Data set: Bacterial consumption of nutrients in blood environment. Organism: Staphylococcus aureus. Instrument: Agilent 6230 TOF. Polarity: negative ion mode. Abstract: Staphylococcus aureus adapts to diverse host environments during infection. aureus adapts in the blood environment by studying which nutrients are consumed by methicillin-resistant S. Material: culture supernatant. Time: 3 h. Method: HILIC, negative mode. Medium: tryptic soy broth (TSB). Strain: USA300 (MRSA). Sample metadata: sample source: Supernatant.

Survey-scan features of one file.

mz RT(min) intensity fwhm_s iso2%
209.079 11.46 4.7e4 10 -
219.108 11.46 2.2e4 10 -
401.089 11.46 2.0e4 9 -
585.313 11.46 1.9e4 11 -
645.370 11.46 1.8e4 6 -
285.101 11.47 5.0e4 6 -
338.182 11.47 4.3e4 12 -
394.158 11.47 3.0e4 8 -
411.201 11.47 2.4e4 11 -
211.077 11.47 1.7e4 10 -
661.365 11.47 1.5e4 7 -
323.073 11.47 9.7e3 6 -
447.179 11.47 7.8e3 7 -
635.321 11.47 7.1e3 9 -
975.472 11.47 6.2e3 4 -
294.158 11.49 3.3e4 5 -
283.104 11.49 2.9e4 4 -
368.191 11.49 2.9e4 10 -
531.278 11.49 2.8e4 4 -
454.298 11.49 2.3e4 8 -
343.129 11.49 1.6e4 6 -
131.081 11.49 1.5e4 7 -
519.295 11.49 1.1e4 8 -
247.129 11.49 1.0e4 6 -
458.292 11.49 8.8e3 9 -
245.056 11.49 6.4e3 6 -
589.307 11.49 6.2e3 11 -
633.302 11.51 5.2e4 4 -
433.181 11.51 5.0e4 8 -
352.196 11.51 4.7e4 5 -
429.196 11.51 4.5e4 6 -
444.245 11.51 4.1e4 4 -
260.123 11.51 3.7e4 3 -
373.203 11.51 3.7e4 5 -
329.217 11.51 3.4e4 7 -
688.371 11.51 3.0e4 5 -
617.312 11.51 3.0e4 6 -
669.342 11.51 3.0e4 4 -
473.221 11.51 2.5e4 4 -
355.083 11.51 2.4e4 4 -
656.380 11.51 1.8e4 7 -
501.296 11.51 1.6e4 7 -
515.313 11.51 1.6e4 6 -
443.209 11.51 1.5e4 6 -
607.290 11.51 1.4e4 5 -
510.263 11.51 1.4e4 6 -
379.207 11.51 1.3e4 5 -
277.068 11.51 1.2e4 4 -
654.392 11.51 1.2e4 4 -
296.153 11.51 1.2e4 4 -
711.406 11.51 1.2e4 6 -
591.314 11.51 1.1e4 6 -
480.233 11.51 1.1e4 4 -
604.398 11.51 1.1e4 4 -
597.324 11.51 1.0e4 4 -
1055.606 11.51 9.4e3 11 -
457.226 11.51 8.3e3 6 -
362.142 11.51 8.2e3 5 -
409.212 11.51 7.7e3 8 -
377.069 11.51 6.9e3 6 -
562.275 11.51 6.8e3 9 -
762.409 11.51 6.4e3 7 -
511.322 11.52 4.0e4 9 -
644.340 11.52 3.1e4 7 -
351.178 11.52 2.8e4 16 -
460.272 11.52 2.6e4 6 -
459.207 11.52 2.4e4 9 -
425.213 11.52 2.3e4 9 -
463.259 11.52 2.3e4 6 -
713.403 11.52 2.2e4 5 -
343.232 11.52 2.1e4 5 -
367.122 11.52 2.1e4 4 -
397.202 11.52 2.0e4 4 -
134.865 11.52 1.4e4 8 -
470.266 11.52 1.4e4 6 -
583.314 11.52 1.3e4 8 -
525.336 11.52 1.1e4 5 -
553.296 11.52 1.1e4 10 -
626.376 11.52 8.2e3 7 -
491.255 11.52 8.1e3 4 -
673.374 11.52 7.7e3 6 -
289.106 11.52 6.8e3 16 -
463.196 11.54 3.7e4 6 -
558.322 11.54 2.2e4 4 -
282.138 11.54 2.0e4 4 -
612.367 11.54 1.9e4 7 -
590.308 11.54 1.4e4 8 -
159.979 11.54 1.2e4 5 -
361.074 11.54 1.1e4 4 -
160.976 11.54 1.0e4 6 -
512.237 11.54 9.2e3 9 -
148.948 11.54 8.4e3 5 -
987.498 11.54 7.7e3 7 -
483.255 11.54 7.1e3 6 -
259.077 11.56 5.0e4 7 -
340.160 11.56 3.3e4 9 -
84.008 11.56 2.0e4 28 -
504.245 11.56 1.8e4 8 -
571.300 11.56 1.8e4 6 -
631.354 11.56 1.5e4 9 -
578.281 11.56 1.3e4 5 -
481.191 11.56 1.1e4 7 -
302.127 11.56 9.1e3 5 -
572.324 11.56 9.0e3 10 -
351.079 11.56 8.3e3 8 -
767.446 11.56 8.0e3 6 -
389.036 11.56 6.2e3 5 -
732.393 11.56 6.1e3 5 -
432.185 11.57 5.0e4 9 -
174.955 11.57 4.0e4 8 -
624.281 11.57 3.1e4 7 -
459.275 11.57 2.7e4 4 -
602.300 11.57 2.7e4 7 -
327.065 11.57 2.1e4 6 -
729.401 11.57 1.4e4 6 -
676.322 11.57 9.0e3 6 -
751.386 11.57 7.9e3 4 -
717.395 11.57 7.2e3 7 -
476.242 11.57 6.9e3 8 -
310.150 11.59 4.9e4 7 45
642.294 11.59 4.7e4 11 -
446.258 11.59 4.1e4 5 -
400.176 11.59 4.1e4 9 -
367.175 11.59 4.1e4 9 -
426.269 11.59 2.9e4 10 -
532.285 11.59 2.7e4 5 26
810.452 11.59 2.3e4 9 -
658.360 11.59 2.3e4 12 -
422.155 11.59 2.3e4 8 -
275.054 11.59 1.8e4 8 -
628.349 11.59 1.5e4 13 -
442.262 11.59 1.5e4 9 -
402.173 11.59 1.4e4 8 -
449.175 11.59 1.3e4 11 -
343.043 11.59 1.3e4 7 -
662.301 11.59 1.2e4 5 -
665.340 11.59 1.0e4 4 -
441.197 11.59 9.9e3 9 -
499.171 11.59 9.4e3 18 -
242.942 11.59 9.3e3 8 -
643.365 11.59 8.8e3 12 -
424.154 11.59 8.7e3 5 -
715.376 11.59 8.1e3 10 -
573.304 11.59 6.3e3 7 -
614.333 11.61 3.9e4 14 -
416.247 11.61 1.9e4 12 -
615.328 11.61 1.7e4 13 -
357.141 11.61 1.1e4 12 -
616.323 11.61 1.1e4 8 -
277.186 11.61 1.1e4 8 -
605.261 11.61 8.6e3 5 -
601.283 11.61 8.1e3 7 -
403.168 11.61 7.7e3 9 -
411.034 11.61 7.6e3 4 -
1021.600 11.61 7.2e3 12 -
86.987 11.61 6.5e3 15 -
523.265 11.62 4.2e4 8 37
372.223 11.62 3.8e4 10 -
230.075 11.62 3.0e4 8 -
203.056 11.62 2.7e4 10 -
646.309 11.62 2.4e4 16 27
753.433 11.62 2.0e4 7 -
661.287 11.62 1.7e4 6 -
355.232 11.62 1.5e4 9 -
260.134 11.62 1.2e4 6 -
725.386 11.62 8.6e3 7 -
673.359 11.62 8.1e3 7 -
611.296 11.62 8.1e3 12 -
511.134 11.62 6.7e3 5 -
421.221 11.64 3.8e4 7 -
832.422 11.64 3.4e4 8 21
213.084 11.64 3.4e4 11 -
521.283 11.64 2.5e4 12 -
407.214 11.64 2.2e4 9 -
415.182 11.64 2.1e4 11 -
211.082 11.64 1.8e4 8 -
374.069 11.64 1.7e4 27 -
477.251 11.64 1.5e4 12 -
201.122 11.64 1.5e4 11 -
474.241 11.64 1.4e4 9 -
245.024 11.64 1.3e4 15 -
475.237 11.64 1.2e4 8 -
491.265 11.64 1.0e4 6 -
443.262 11.64 1.0e4 13 -
636.402 11.64 1.0e4 18 -
243.093 11.64 9.7e3 15 -
566.289 11.64 9.7e3 9 -
205.054 11.64 9.7e3 9 -
505.281 11.64 8.4e3 8 -
247.057 11.64 8.3e3 23 -
700.333 11.64 7.2e3 8 -
323.080 11.64 7.1e3 10 -
413.173 11.64 6.8e3 9 -
121.943 11.64 6.2e3 12 -
337.163 11.66 4.1e4 12 -
386.239 11.66 3.1e4 9 -
517.283 11.66 2.5e4 10 -
507.263 11.66 2.3e4 9 -
293.133 11.66 2.2e4 7 -
190.038 11.66 1.8e4 17 -
586.353 11.66 1.6e4 8 -
522.273 11.66 1.4e4 13 -
129.975 11.66 1.2e4 16 -
362.132 11.66 1.1e4 11 -
612.336 11.66 1.0e4 6 -
618.326 11.66 9.6e3 7 -
672.345 11.66 9.0e3 8 -
319.064 11.66 7.0e3 7 -
677.333 11.66 6.5e3 14 -
546.264 11.67 3.4e4 15 -
422.216 11.67 2.9e4 11 -
402.231 11.67 2.3e4 12 -
296.134 11.67 1.8e4 5 -
575.293 11.67 1.7e4 6 -
457.275 11.67 1.4e4 9 -
492.257 11.67 1.2e4 10 -
539.275 11.67 1.1e4 9 -
1159.096 11.67 1.1e4 31 -
1156.634 11.67 1.1e4 10 -
460.229 11.67 1.1e4 6 -
459.246 11.67 1.0e4 12 -
655.364 11.67 1.0e4 20 -
469.212 11.67 8.5e3 6 -
230.120 11.67 7.9e3 4 -
596.369 11.67 7.8e3 10 -
316.947 11.67 7.7e3 16 -
111.862 11.67 7.3e3 10 -
543.296 11.69 4.6e4 9 -
312.129 11.69 2.4e4 12 -
348.108 11.69 2.0e4 10 -
438.208 11.69 2.0e4 17 -
683.404 11.69 1.8e4 9 -
808.398 11.69 1.8e4 10 -
473.267 11.69 1.6e4 15 -
392.157 11.69 1.5e4 17 -
468.222 11.69 1.2e4 13 -
341.216 11.69 1.2e4 9 -
509.245 11.69 1.2e4 14 -
414.242 11.69 1.1e4 6 -
535.245 11.69 1.1e4 14 -
598.351 11.69 1.0e4 13 -
348.170 11.69 9.6e3 8 -
279.066 11.69 8.7e3 8 -
218.961 11.69 8.0e3 10 -
552.279 11.69 7.8e3 13 -
350.105 11.69 6.8e3 22 -
192.035 11.69 6.7e3 15 -
306.918 11.69 6.4e3 11 -
526.250 11.71 5.2e4 12 -
417.163 11.71 2.5e4 9 35
506.228 11.71 1.9e4 9 -
382.185 11.71 1.8e4 14 -
1134.651 11.71 1.8e4 21 25
508.256 11.71 1.6e4 10 -
554.299 11.71 1.4e4 9 -
356.155 11.71 1.0e4 15 -
350.181 11.71 9.2e3 13 -
577.302 11.71 7.7e3 12 -
1021.628 11.71 7.6e3 13 -
262.078 11.71 7.1e3 16 -
630.336 11.71 7.0e3 10 -
705.316 11.71 6.6e3 14 -
135.028 11.71 6.0e3 47 -
463.285 11.72 3.5e4 7 -
314.132 11.72 2.7e4 8 -
268.053 11.72 2.1e4 20 -
463.201 11.72 2.1e4 10 -
650.351 11.72 1.4e4 11 -
472.233 11.72 1.2e4 12 -
384.209 11.72 8.1e3 6 -
238.930 11.72 7.5e3 13 -
396.196 11.72 7.3e3 5 -
377.191 11.72 6.3e3 11 -
352.109 11.74 4.7e4 8 -
454.232 11.74 3.9e4 8 -
339.091 11.74 3.8e4 17 -
298.150 11.74 3.2e4 8 -
1158.093 11.74 2.9e4 31 -
408.201 11.74 2.8e4 20 -
433.276 11.74 2.3e4 5 -
326.146 11.74 1.9e4 14 -
304.101 11.74 1.7e4 8 -
365.109 11.74 1.5e4 19 -
476.220 11.74 1.4e4 11 -
208.933 11.74 1.4e4 8 -
317.179 11.74 1.3e4 9 -
513.301 11.74 1.0e4 7 -
479.274 11.74 1.0e4 6 -
358.205 11.74 1.0e4 6 -
398.247 11.74 8.8e3 7 -
533.260 11.74 7.9e3 13 -
441.053 11.74 7.2e3 13 -
610.307 11.74 7.0e3 14 -
520.215 11.74 6.5e3 12 -
601.313 11.74 6.4e3 8 -
248.040 11.74 6.1e3 26 -
382.120 11.76 5.1e4 10 -
112.039 11.76 3.0e4 22 -
367.154 11.76 2.5e4 8 -
490.245 11.76 2.4e4 8 -
370.145 11.76 1.7e4 10 -
600.321 11.76 1.6e4 10 -
279.129 11.76 1.5e4 6 -
588.330 11.76 1.3e4 15 -
388.216 11.76 1.2e4 7 -
301.112 11.76 1.1e4 8 -
342.140 11.76 1.1e4 15 -
57.976 11.76 1.1e4 34 -
498.210 11.76 9.9e3 10 -
666.294 11.76 9.6e3 9 -
287.169 11.76 9.1e3 7 -
279.069 11.76 8.8e3 18 -
450.232 11.76 8.6e3 5 -
492.247 11.76 8.3e3 7 -
491.255 11.76 8.1e3 6 -
499.290 11.76 7.6e3 9 -
426.194 11.76 7.4e3 8 -
801.368 11.76 6.6e3 24 -
612.348 11.76 6.5e3 4 -
855.492 11.77 4.0e4 10 18
470.226 11.77 2.4e4 10 -
353.157 11.77 2.2e4 11 35
394.184 11.77 1.6e4 12 -
295.117 11.77 9.0e3 6 -
503.199 11.77 8.0e3 7 -
469.271 11.77 7.9e3 13 -
357.134 11.77 7.7e3 4 -
589.322 11.77 7.5e3 11 -
300.116 11.77 7.3e3 8 -
483.285 11.77 6.2e3 16 -
580.203 11.79 4.9e4 10 10
654.364 11.79 2.2e4 21 -
277.070 11.79 2.2e4 19 -
704.308 11.79 1.7e4 13 -
691.379 11.79 1.3e4 7 -
504.190 11.79 1.2e4 8 -
410.195 11.79 1.0e4 15 -
375.064 11.79 1.0e4 23 -
529.210 11.79 9.1e3 4 -
752.386 11.79 7.8e3 12 -
570.177 11.79 7.3e3 8 -
386.160 11.79 6.3e3 6 -
682.326 11.81 5.0e4 12 17
346.123 11.81 3.8e4 14 -
502.189 11.81 2.6e4 14 -
512.217 11.81 2.4e4 11 -
507.235 11.81 1.8e4 6 -
323.147 11.81 1.6e4 11 -
889.462 11.81 1.5e4 5 -
483.207 11.81 1.0e4 7 -
911.445 11.81 1.0e4 7 -
440.209 11.81 9.2e3 23 -
677.356 11.81 8.9e3 4 -
464.202 11.81 8.8e3 14 -
278.965 11.81 7.0e3 18 -
487.255 11.81 6.5e3 11 -
280.961 11.82 8.2e3 20 -
542.214 11.82 7.9e3 11 -
771.281 11.82 7.0e3 10 -
293.050 11.84 2.7e4 62 -
202.118 11.84 2.6e4 13 -
370.138 11.84 2.0e4 6 -
424.197 11.84 1.5e4 13 -
749.296 11.84 1.4e4 9 -
701.332 11.84 1.1e4 8 -
306.083 11.84 8.2e3 10 -
1064.482 11.84 8.1e3 11 -
531.260 11.86 2.2e4 12 -
383.166 11.86 1.5e4 6 -
438.075 11.86 1.4e4 8 -
240.091 11.86 1.3e4 26 -
1042.503 11.86 1.1e4 11 -
549.177 11.86 9.6e3 4 -
362.057 11.86 8.0e3 10 -
716.323 11.86 7.7e3 10 -
350.030 11.86 7.1e3 8 -
341.139 11.86 7.0e3 8 -
282.959 11.86 6.7e3 18 -
627.190 11.86 6.3e3 6 -
370.088 11.87 4.7e4 8 -
294.068 11.87 3.4e4 7 -
494.195 11.87 2.2e4 8 -
360.059 11.87 2.2e4 8 -
304.088 11.87 2.0e4 6 -
316.112 11.87 1.8e4 10 -
354.063 11.87 1.3e4 8 -
428.047 11.87 9.6e3 9 -
399.167 11.87 8.2e3 8 -
495.213 11.87 6.4e3 13 -
371.146 11.87 6.1e3 9 -
339.137 11.89 2.0e4 11 -
629.257 11.89 8.1e3 10 -
361.068 11.89 6.5e3 9 -
422.048 11.89 6.4e3 7 -
144.922 11.91 4.1e4 53 -
134.889 11.91 3.2e4 11 -
136.863 11.91 1.5e4 10 -
136.886 11.91 1.3e4 7 -
369.150 11.91 1.2e4 8 -
378.187 11.91 9.2e3 15 -
